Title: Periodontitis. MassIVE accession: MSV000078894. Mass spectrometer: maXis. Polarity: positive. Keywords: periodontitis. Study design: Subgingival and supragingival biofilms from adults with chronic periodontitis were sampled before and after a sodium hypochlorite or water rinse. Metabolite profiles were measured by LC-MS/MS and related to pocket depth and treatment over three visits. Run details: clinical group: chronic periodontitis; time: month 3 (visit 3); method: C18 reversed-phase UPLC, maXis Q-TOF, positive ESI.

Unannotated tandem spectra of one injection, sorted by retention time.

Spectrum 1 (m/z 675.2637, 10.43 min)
133.0890:42 184.0766:42 237.0669:49 264.2648:45 341.2218:61 359.2419:72 407.1416:959 407.2069:61 408.1466:197 409.1295:79 419.3024:40 435.2954:49 486.2142:49 520.5217:40 536.5327:70 538.5105:71 608.3019:53 671.6249:40 672.4285:41 672.5535:34 675.2631:999

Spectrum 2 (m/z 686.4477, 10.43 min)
327.2277:61 549.4940:50 602.3865:56 619.5314:55 678.5447:53 684.5038:76 686.4479:999

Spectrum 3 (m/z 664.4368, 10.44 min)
155.0065:55 299.2627:45 313.2722:64 314.2854:100 350.2480:31 375.3330:31 397.2617:33 436.2888:40 495.2672:86 496.2663:32 513.2545:47 521.4939:66 522.4831:58 524.4983:104 525.5034:44 551.3414:51 552.3242:33 552.3589:41 628.3762:35 661.4807:80 661.5585:67 661.9456:45 662.5192:82 662.9236:32 664.4358:999

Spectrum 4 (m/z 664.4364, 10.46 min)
139.1452:10 177.1138:21 266.2864:14 299.2590:12 313.2700:48 314.2786:11 320.9106:10 323.2226:15 346.8865:17 347.7427:16 350.2423:30 381.2933:10 418.2387:15 495.2570:13 496.2747:12 498.8456:16 503.3730:20 521.5055:10 522.4868:31 523.4839:21 524.4952:30 525.5074:19 541.2119:15 551.3177:16 552.3334:15 566.7622:25 607.3871:16 628.9324:15 661.4297:11 662.3691:11 662.4468:13 662.5007:41 664.4359:999

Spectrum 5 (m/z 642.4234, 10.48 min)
286.9208:17 392.8497:25 495.2371:27 501.2386:28 527.2276:35 559.3850:24 595.2081:22 639.4195:30 640.4390:18 642.4208:999

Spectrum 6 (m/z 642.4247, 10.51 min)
116.0483:15 283.2715:18 352.0507:23 471.1160:41 506.8545:16 594.8217:29 596.8188:17 613.6168:25 640.6057:20 642.4244:999

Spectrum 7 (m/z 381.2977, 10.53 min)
114.0315:44 131.0005:35 132.0095:45 149.0097:29 198.9710:40 225.1477:51 269.2625:39 295.2166:30 312.8797:27 313.2038:31 331.2125:31 341.2448:28 359.7527:39 360.2409:29 373.2869:38 378.7916:35 379.2926:27 381.2982:999

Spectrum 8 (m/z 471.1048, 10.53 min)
116.0531:292 117.0568:86 128.1425:37 128.1605:56 171.8647:48 172.1159:316 173.1162:32 174.1110:42 184.0744:37 286.0377:61 288.0375:76 341.2398:36 398.4648:48 445.1637:52 467.5477:34 468.2989:32 468.3694:42 468.5386:110 469.3179:33 469.5444:115 471.1040:999

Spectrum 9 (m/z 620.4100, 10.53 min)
279.0416:24 381.2986:18 582.7242:22 584.3941:26 617.4275:32 617.9238:22 618.4707:19 620.4109:999

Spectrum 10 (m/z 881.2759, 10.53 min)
128.1434:56 172.1169:292 173.1205:43 268.0264:46 286.0357:44 397.1660:44 471.1060:999 472.1062:337 473.1026:699 474.1063:223 475.0989:112 522.5886:39

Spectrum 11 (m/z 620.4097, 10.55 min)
339.2805:14 350.2767:12 390.8755:12 432.2225:11 443.2717:9 512.3096:12 544.0435:11 601.1937:12 616.8151:9 617.4080:16 617.4431:34 618.4263:13 620.4099:999

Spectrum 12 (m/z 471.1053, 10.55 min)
116.0539:189 128.1414:47 172.1169:463 174.1105:52 286.0453:54 341.2484:43 428.2971:43 467.5355:95 468.5386:262 469.3806:61 469.5381:105 471.1045:999

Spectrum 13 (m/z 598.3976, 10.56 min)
342.1988:75 410.7976:43 416.7234:67 595.3813:52 596.3679:48 596.4171:87 596.5421:44 596.5916:56 598.4007:999

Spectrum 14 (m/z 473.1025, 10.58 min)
116.0552:193 172.1138:320 173.1196:84 286.0389:66 360.8801:71 443.8142:85 471.1068:999 471.1691:113 471.3170:118 473.1065:785

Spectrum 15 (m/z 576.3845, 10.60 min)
437.3550:41 498.8271:43 533.2451:69 539.4565:57 573.3904:74 573.4272:103 573.5712:38 574.4562:39 576.3839:999

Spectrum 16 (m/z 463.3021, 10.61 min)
232.9520:189 242.2822:234 270.3409:185 397.2666:172 423.3322:319 424.3364:234 439.7890:228 442.8178:195 463.3036:999

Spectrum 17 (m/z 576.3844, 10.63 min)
127.0442:13 320.2015:19 329.2608:12 342.8819:9 392.9863:12 400.8508:12 442.7965:9 459.2212:8 465.2435:9 515.1862:12 527.2325:9 528.7853:8 533.2311:12 557.7839:8 568.7159:12 573.4444:16 573.8783:15 574.4144:30 574.8129:12 576.3859:999

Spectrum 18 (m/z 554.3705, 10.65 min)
102.0674:31 129.9887:35 131.0012:27 195.1119:30 221.0433:33 240.9152:23 245.1519:53 261.2147:28 284.2972:21 321.2062:31 330.8900:21 378.2932:45 378.7926:45 495.2404:24 543.8906:25 550.6358:22 551.3662:24 551.6304:47 552.3680:32 552.6354:25 554.3708:999

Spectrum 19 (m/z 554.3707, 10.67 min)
129.9853:12 144.0751:12 220.9401:8 226.9505:12 238.1694:10 240.9246:10 245.1572:10 254.1664:12 277.0856:11 314.7413:13 359.2563:12 372.8420:17 378.2962:23 406.2039:12 513.1166:13 518.8481:11 551.3555:15 551.6321:14 551.9037:11 552.3592:10 552.4001:9 552.4339:10 552.6429:21 552.7650:11 554.3728:999

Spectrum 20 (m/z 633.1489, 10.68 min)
158.9689:63 226.9543:112 240.9260:76 322.8761:65 522.7632:45 545.3964:46 598.3987:67 598.9018:64 631.1381:53 631.4360:57 633.1508:999

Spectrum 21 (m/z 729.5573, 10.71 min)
104.0822:65 184.0722:131 329.2383:64 367.3183:212 368.3247:105 371.1557:80 381.2980:155 382.2939:64 405.3149:51 433.3087:79 434.3072:48 451.3252:105 452.3143:43 549.4668:57 575.5239:59 577.5114:63 578.5332:57 663.5581:64 685.4341:999 686.4388:693 687.4375:115 688.4508:76 726.4843:51 726.5538:64 727.4622:57 727.5540:140 729.5645:296

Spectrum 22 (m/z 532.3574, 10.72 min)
128.1473:22 290.1837:22 329.2423:43 450.2183:23 465.2199:37 466.2302:28 521.8699:22 529.4077:33 530.3598:14 530.4123:48 530.5071:24 532.3582:999

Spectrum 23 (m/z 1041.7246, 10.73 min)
329.2435:185 330.2421:69 685.4386:240 686.4313:115 687.5679:146 1041.7212:999

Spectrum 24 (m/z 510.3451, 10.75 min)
212.0856:39 243.1507:36 325.9819:36 371.1795:24 373.2188:36 507.3265:47 507.8276:36 508.2777:27 508.3665:36 508.3969:30 508.5908:152 510.3474:999

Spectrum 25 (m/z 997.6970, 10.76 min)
265.9742:70 329.2342:50 522.5831:78 666.9419:71 800.6386:68 997.6968:999

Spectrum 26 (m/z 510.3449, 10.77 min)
183.0727:27 342.8888:18 465.2531:36 507.8695:20 508.2531:26 508.5843:94 510.3462:999

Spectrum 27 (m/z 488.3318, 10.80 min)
200.1045:44 222.9044:63 240.9207:67 308.9049:46 376.8923:49 398.8786:38 416.8907:42 485.3369:40 485.3736:53 486.3646:51 488.3332:999

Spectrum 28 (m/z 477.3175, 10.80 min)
153.0560:54 172.1127:108 366.1866:78 439.1281:118 474.1069:51 474.3199:108 475.0815:44 475.3210:62 477.3199:999

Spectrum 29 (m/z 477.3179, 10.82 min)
362.9320:64 365.2014:57 409.3365:43 465.7549:57 474.1008:38 474.3304:45 474.9371:57 475.1009:70 477.3220:999

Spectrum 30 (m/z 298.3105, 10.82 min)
296.6107:50 298.3131:999

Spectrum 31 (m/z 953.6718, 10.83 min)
477.3217:52 578.2253:83 748.4906:104 882.5820:104 884.6079:55 953.6694:999

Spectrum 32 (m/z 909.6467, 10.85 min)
137.0630:49 161.1081:44 259.1661:70 317.7426:48 522.5850:48 640.7468:49 846.8918:46 907.3361:44 907.6242:35 909.6404:999

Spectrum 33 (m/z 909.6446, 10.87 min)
168.0626:28 226.9582:34 248.0345:30 257.1530:30 259.1667:33 283.0196:30 326.0704:37 327.0982:37 330.8748:39 360.1031:39 520.7834:39 522.5925:94 546.7180:25 549.3242:39 679.7089:33 747.5180:35 906.5239:30 906.6758:31 907.3789:28 907.6063:49 909.6454:999

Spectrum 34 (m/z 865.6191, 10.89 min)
134.0972:17 135.0985:34 286.9967:18 299.1751:22 390.8501:17 473.1021:26 477.3196:51 478.3253:41 520.8071:15 613.2333:25 639.7728:22 788.6968:23 794.5832:27 861.5615:17 861.6317:20 862.4875:23 862.7878:16 865.6225:999

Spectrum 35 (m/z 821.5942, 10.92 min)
413.2607:79 550.2541:94 552.5360:147 553.5338:103 685.4279:52 756.7412:87 818.5283:62 819.5002:57 819.6712:50 821.5968:999

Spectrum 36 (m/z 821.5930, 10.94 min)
120.9681:18 146.9872:14 179.1774:15 184.0768:32 290.0413:45 308.0474:26 326.0645:37 326.2987:13 329.2431:27 369.0685:24 495.4334:21 496.4527:19 505.3518:19 517.4252:25 521.2402:15 538.3236:16 552.5344:79 553.5373:43 564.3458:24 817.5070:13 819.5063:16 821.5936:999

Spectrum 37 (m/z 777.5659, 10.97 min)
112.1069:67 146.9820:108 184.0731:90 266.1739:70 391.2737:98 393.2939:118 409.3344:63 413.2672:86 507.4742:46 575.5225:48 618.2443:62 773.5604:62 774.5914:101 775.6108:66 777.5645:999

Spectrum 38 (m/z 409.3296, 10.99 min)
112.0272:25 301.1433:45 351.2513:19 353.2646:19 359.2554:19 369.2658:39 387.2844:20 392.3079:26 406.3282:22 406.8264:43 407.3221:19 409.3306:999

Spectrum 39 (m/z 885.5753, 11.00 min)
301.1446:32 413.2680:251 414.2691:81 495.2993:999 496.3017:311 497.3049:75 885.5682:76

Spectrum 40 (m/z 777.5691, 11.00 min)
117.0756:26 184.0764:24 293.1343:26 301.1459:19 305.2022:23 309.1374:36 385.2466:29 387.2452:23 390.8453:22 391.2855:62 393.3014:62 413.2625:94 414.2581:44 585.4719:39 587.4287:26 756.5735:38 773.6080:32 774.5899:39 775.4622:32 775.5079:18 775.5966:29 777.5696:999
